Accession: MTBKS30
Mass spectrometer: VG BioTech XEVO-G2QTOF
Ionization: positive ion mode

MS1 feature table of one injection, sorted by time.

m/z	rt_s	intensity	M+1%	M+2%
388.677	319	2.6e2	40	-
125.059	319	1.1e2	-	-
123.078	319	2.4e2	-	-
422.208	319	2.0e2	-	-
163.041	320	1.2e2	-	-
371.669	320	1.1e2	-	-
153.127	320	1.3e2	-	-
531.203	320	1.2e2	-	-
155.108	321	2.2e2	-	-
169.972	321	2.0e2	-	-
453.260	321	1.6e2	-	-
190.957	321	1.6e2	-	-
721.326	321	1.4e2	-	-
381.135	321	2.0e2	-	-
469.257	321	1.7e2	-	-
225.150	321	1.5e2	-	-
451.236	322	1.8e2	-	-
721.332	322	1.6e2	-	-
381.146	322	1.5e2	-	-
533.216	322	1.3e2	-	-
533.234	322	2.7e2	-	-
547.197	322	2.5e2	-	-
397.131	322	2.0e2	-	-
387.124	322	1.4e2	-	-
251.072	322	1.1e2	-	-
471.281	323	2.8e2	-	-
565.201	323	1.9e2	-	-
195.138	323	1.1e2	-	-
576.292	324	2.0e2	-	-
590.295	324	1.4e2	-	-
485.256	324	1.2e2	-	-
158.005	324	1.5e2	-	-
785.400	326	3.2e2	-	-
128.950	326	2.4e2	-	-
255.212	327	2.3e2	-	-
231.050	327	1.3e2	-	-
186.984	327	1.1e2	-	-
155.104	327	1.8e2	-	-
501.321	327	1.6e2	-	-
111.520	327	1.6e2	-	-
459.317	327	1.4e2	-	-
171.991	327	1.9e2	-	-
171.100	327	1.3e2	-	-
173.150	327	1.3e2	-	-
483.316	327	1.1e2	-	-
487.197	328	2.6e2	-	-
171.142	328	1.7e2	-	-
182.987	328	1.5e2	-	-
488.205	328	1.7e2	-	-
466.255	328	1.7e2	-	-
487.270	328	1.3e2	-	-
169.979	328	2.5e2	-	-
485.244	328	1.8e2	-	-
137.131	328	1.2e2	-	-
391.154	328	1.1e2	-	-
576.297	328	2.3e2	-	-
466.271	328	1.8e2	-	-
89.507	328	1.6e2	-	-
552.239	328	1.4e2	-	-
154.992	329	2.6e2	-	-
594.315	329	1.4e2	-	-
186.958	329	2.9e2	-	-
265.178	329	1.4e2	-	-
551.249	329	2.5e2	-	-
485.255	329	1.4e2	-	-
365.140	329	2.6e2	-	-
443.323	329	1.3e2	-	-
443.313	330	2.1e2	-	-
128.954	330	1.6e2	-	-
195.137	330	1.3e2	-	-
102.035	330	1.1e2	-	-
143.072	330	1.7e2	-	-
552.257	330	1.5e2	-	-
285.183	330	1.1e2	-	-
283.208	330	2.0e2	-	-
575.278	330	1.2e2	-	-
153.131	331	1.1e2	-	-
439.287	331	1.6e2	-	-
91.503	331	1.2e2	-	-
111.521	331	1.2e2	-	-
425.310	331	1.1e2	-	-
184.989	331	1.3e2	-	-
409.160	331	2.6e2	-	-
569.232	331	1.8e2	-	-
534.240	331	2.1e2	-	-
265.185	331	1.1e2	-	-
453.268	332	3.1e2	-	-
435.255	332	2.5e2	-	-
90.505	332	1.3e2	-	-
113.018	332	1.2e2	-	-
779.378	332	1.1e2	-	-
155.107	332	1.6e2	-	-
565.197	332	1.2e2	-	-
153.128	332	1.8e2	-	-
549.199	332	1.5e2	-	-
525.285	332	1.1e2	-	-
592.287	332	3.5e2	-	-
110.020	332	3.4e2	-	-
358.219	332	1.3e2	-	-
739.345	332	3.2e2	47	-
561.310	332	1.9e2	-	-
451.257	332	1.4e2	-	-
149.931	332	1.3e2	-	-
575.296	333	1.9e2	29	-
171.993	333	1.1e2	-	-
91.504	333	1.1e2	-	-
719.326	333	1.3e2	-	-
182.989	333	1.2e2	-	-
451.237	333	2.4e2	-	-
163.040	333	1.2e2	-	-
549.209	333	2.1e2	-	-
547.195	334	3.3e2	-	-
525.277	334	2.4e2	-	-
529.189	334	1.4e2	-	-
453.260	334	1.3e2	-	-
467.262	334	1.4e2	-	-
639.185	336	3.4e2	-	-
451.248	336	1.5e2	-	-
640.198	336	1.2e2	-	-
618.239	336	1.2e2	-	-
1204.469	337	2.4e2	-	-
317.176	337	1.9e2	-	-
547.221	337	1.9e2	-	-
619.259	337	1.8e2	-	-
107.085	338	1.5e2	-	-
574.272	338	1.3e2	-	-
423.284	339	3.1e2	-	-
125.058	339	1.1e2	-	-
130.048	339	1.1e2	-	-
424.292	339	1.6e2	-	-
405.280	339	2.2e2	-	-
594.255	339	1.9e2	-	-
188.199	339	1.8e2	-	-
596.247	340	2.5e2	-	-
127.039	340	1.9e2	-	-
171.994	340	1.5e2	-	-
483.322	340	1.4e2	-	-
406.201	340	1.2e2	-	-
423.297	340	1.7e2	-	-
443.317	340	1.6e2	-	-
405.273	340	1.6e2	-	-
89.505	340	1.4e2	-	-
459.152	340	1.2e2	-	-
459.167	341	2.6e2	-	-
483.314	341	1.8e2	-	-
535.243	341	1.6e2	-	-
425.299	341	1.3e2	-	-
111.522	341	1.2e2	-	-
576.298	341	2.7e2	44	-
186.956	341	1.9e2	-	-
190.957	341	1.3e2	-	-
737.337	341	1.1e2	-	-
584.232	341	2.1e2	-	-
90.506	341	1.9e2	-	-
567.221	341	1.2e2	-	-
183.139	341	1.1e2	-	-
137.059	341	1.1e2	-	-
90.503	341	1.4e2	-	-
546.305	341	1.3e2	-	-
533.220	342	2.9e2	-	-
721.363	342	1.8e2	-	-
596.267	342	1.2e2	-	-
521.304	342	1.5e2	-	-
184.985	342	1.5e2	-	-
407.299	342	2.1e2	-	-
1006.515	342	2.0e2	-	-
485.231	342	1.5e2	-	-
188.957	342	1.4e2	-	-
127.037	342	1.3e2	-	-
548.327	342	3.3e2	-	-
521.287	342	2.0e2	-	-
365.137	342	1.8e2	-	-
525.267	342	1.3e2	-	-
291.601	342	1.1e2	-	-
442.293	343	1.9e2	-	-
139.112	343	1.9e2	-	-
1005.541	343	1.6e2	-	-
423.304	343	1.5e2	-	-
435.257	343	1.4e2	-	-
449.225	343	1.2e2	-	-
299.156	343	1.4e2	-	-
424.293	343	1.3e2	-	-
805.338	343	2.9e2	-	-
784.439	343	1.5e2	-	-
536.237	343	1.2e2	-	-
170.089	345	3.4e2	-	-
767.385	345	2.8e2	-	-
504.304	345	1.4e2	-	-
576.299	345	2.3e2	-	-
785.398	345	1.7e2	-	-
535.232	345	3.3e2	-	-
520.284	345	1.1e2	-	-
451.248	346	1.9e2	-	-
531.201	346	1.8e2	-	-
602.264	346	1.4e2	-	-
169.978	346	2.4e2	-	-
470.263	346	1.4e2	-	-
576.279	346	1.3e2	-	-
405.271	346	1.4e2	-	-
102.035	347	1.8e2	-	-
223.991	347	1.2e2	-	-
184.989	347	1.1e2	-	-
128.951	347	1.8e2	-	-
199.987	347	1.4e2	-	-
156.990	347	1.4e2	-	-
130.966	347	2.6e2	-	-
171.993	347	1.8e2	-	-
239.164	347	1.5e2	-	-
149.928	347	1.7e2	-	-
442.296	347	1.2e2	-	-
147.934	347	1.1e2	-	-
89.509	348	1.1e2	-	-
186.958	348	2.9e2	-	-
183.135	348	1.6e2	-	-
147.930	348	1.1e2	-	-
184.983	348	1.9e2	-	-
533.217	348	1.8e2	-	-
153.127	348	1.7e2	-	-
183.139	349	2.0e2	-	-
154.991	349	1.7e2	-	-
113.016	349	1.4e2	-	-
169.976	349	2.3e2	-	-
765.374	349	1.6e2	-	-
102.032	349	1.2e2	-	-
171.102	349	1.9e2	-	-
112.519	349	1.2e2	-	-
182.986	349	1.5e2	-	-
158.003	349	1.4e2	-	-
188.961	349	1.2e2	-	-
548.323	349	1.1e2	-	-
522.311	349	1.7e2	-	-
111.520	349	1.3e2	-	-
439.283	349	1.8e2	-	-
550.341	349	1.6e2	-	-
171.099	350	2.6e2	-	-
724.359	350	2.3e2	-	-
723.353	350	1.8e2	-	-
585.234	350	1.5e2	-	-
99.078	350	1.1e2	-	-
533.213	351	3.1e2	-	-
537.123	351	1.5e2	-	-
151.074	352	2.6e2	-	-
415.234	352	2.5e2	-	-
551.235	352	2.0e2	-	-
265.156	352	1.8e2	-	-
107.086	352	1.6e2	-	-
188.956	352	1.3e2	-	-
415.226	355	3.3e2	-	-
1153.458	355	2.7e2	-	-
1054.522	355	2.1e2	-	-
623.204	355	2.1e2	-	-
630.279	356	1.2e2	-	-
158.001	357	1.3e2	-	-
600.291	358	3.2e2	-	-
186.956	359	2.4e2	-	-
624.192	359	1.2e2	-	-
154.992	359	1.7e2	-	-
188.959	359	1.4e2	-	-
171.102	359	1.4e2	-	-
102.034	360	1.3e2	-	-
169.980	360	1.2e2	-	-
112.017	360	3.5e2	-	-
111.523	360	1.3e2	-	-
130.970	361	1.1e2	-	-
184.983	361	2.4e2	-	-
123.084	361	1.9e2	-	-
182.982	361	1.4e2	-	-
135.116	361	1.3e2	-	-
281.152	361	2.3e2	-	-
130.963	361	2.1e2	-	-
123.079	361	1.6e2	-	-
441.305	361	1.4e2	-	-
223.996	361	1.4e2	-	-
209.151	361	1.2e2	-	-
299.162	362	2.7e2	-	-
291.596	362	1.4e2	-	-
299.175	362	1.3e2	-	-
186.960	363	1.4e2	-	-
157.998	363	1.2e2	-	-
486.264	363	1.9e2	-	-
533.221	364	1.8e2	-	-
153.129	364	1.8e2	-	-
193.127	364	1.3e2	-	-
151.113	364	1.8e2	-	-
171.994	364	1.5e2	-	-
113.018	364	1.5e2	-	-
139.988	364	1.6e2	-	-
154.989	364	1.4e2	-	-
111.523	365	1.6e2	-	-
485.265	365	1.1e2	-	-
223.986	365	1.2e2	-	-
91.502	365	1.4e2	-	-
171.137	365	1.7e2	-	-
156.989	365	1.6e2	-	-
184.986	365	2.6e2	-	-
139.113	365	1.1e2	-	-
195.136	365	1.1e2	-	-
567.232	365	3.4e2	-	-
139.993	365	1.6e2	-	-
139.985	366	1.4e2	-	-
111.520	366	2.6e2	-	-
485.259	366	1.6e2	-	-
128.951	366	2.3e2	-	-
147.930	366	2.1e2	-	-
90.505	366	1.9e2	-	-
89.507	366	1.6e2	-	-
195.992	366	1.4e2	-	-
102.033	366	1.4e2	-	-
171.990	367	1.7e2	-	-
158.001	367	1.4e2	-	-
158.004	367	2.0e2	-	-
213.140	367	1.4e2	-	-
113.016	367	1.5e2	-	-
182.985	367	1.3e2	-	-
209.153	367	1.2e2	-	-
190.953	367	1.1e2	-	-
469.268	367	1.8e2	-	-
229.123	368	1.6e2	-	-
504.295	368	3.1e2	-	-
532.330	368	3.5e2	-	-
186.957	368	2.1e2	-	-
186.980	368	1.5e2	-	-
139.109	368	1.2e2	-	-
469.254	369	2.4e2	-	-
239.165	369	2.1e2	-	-
191.163	369	1.7e2	-	-
186.954	369	1.6e2	-	-
213.148	369	1.6e2	-	-
131.534	369	1.1e2	-	-
525.222	369	2.5e2	48	-
265.154	369	1.7e2	-	-
213.143	369	1.5e2	-	-
109.100	369	1.1e2	-	-
158.003	369	1.5e2	-	-
533.328	369	1.4e2	-	-
163.039	369	1.3e2	-	-
188.955	369	2.0e2	-	-
169.124	370	2.1e2	-	-
139.986	370	2.0e2	-	-
156.992	370	1.4e2	-	-
172.102	370	1.8e2	-	-
199.988	370	1.2e2	-	-
181.121	370	1.1e2	-	-
102.035	370	1.5e2	-	-
158.000	370	1.5e2	-	-
570.249	371	2.8e2	39	-
125.101	371	1.3e2	-	-
549.219	371	2.6e2	-	-
552.247	371	1.5e2	-	-
625.219	371	1.3e2	-	-
139.110	371	1.1e2	-	-
534.228	372	1.2e2	-	-
90.508	372	1.5e2	-	-
172.106	372	1.4e2	-	-
517.233	372	1.3e2	-	-
535.237	373	3.4e2	-	-
184.988	373	2.0e2	-	-
188.959	373	1.3e2	-	-
169.976	373	2.2e2	-	-
90.505	373	2.0e2	-	-
149.930	373	1.9e2	-	-
437.261	373	1.3e2	-	-
533.209	375	2.1e2	-	-
515.221	375	1.1e2	-	-
197.147	375	1.1e2	-	-
453.264	375	3.0e2	-	-
1138.507	375	2.0e2	-	-
553.250	375	1.7e2	-	-
1057.506	376	2.5e2	86	-
533.226	376	2.2e2	-	-
607.191	376	2.2e2	-	-
169.980	376	2.4e2	-	-
453.271	376	1.5e2	-	-
608.214	376	1.2e2	-	-
435.258	376	3.0e2	-	-
596.324	377	2.4e2	45	-
607.206	377	2.0e2	-	-
417.236	377	1.5e2	-	-
148.060	377	1.2e2	-	-
133.101	377	1.2e2	-	-
535.231	377	1.2e2	-	-
154.991	378	1.5e2	-	-
549.230	378	1.1e2	-	-
111.520	378	2.2e2	-	-
89.506	378	1.5e2	-	-
596.313	378	2.2e2	-	-
169.976	378	1.6e2	-	-
113.016	378	1.7e2	-	-
102.034	378	1.4e2	-	-
600.289	378	1.2e2	-	-
169.122	379	1.8e2	-	-
197.154	379	1.2e2	-	-
153.127	379	2.3e2	-	-
186.981	379	1.4e2	-	-
600.298	379	2.3e2	-	-
141.983	379	1.4e2	-	-
295.227	380	2.2e2	-	-
171.142	380	1.9e2	-	-
188.958	380	1.8e2	-	-
165.980	380	1.1e2	-	-
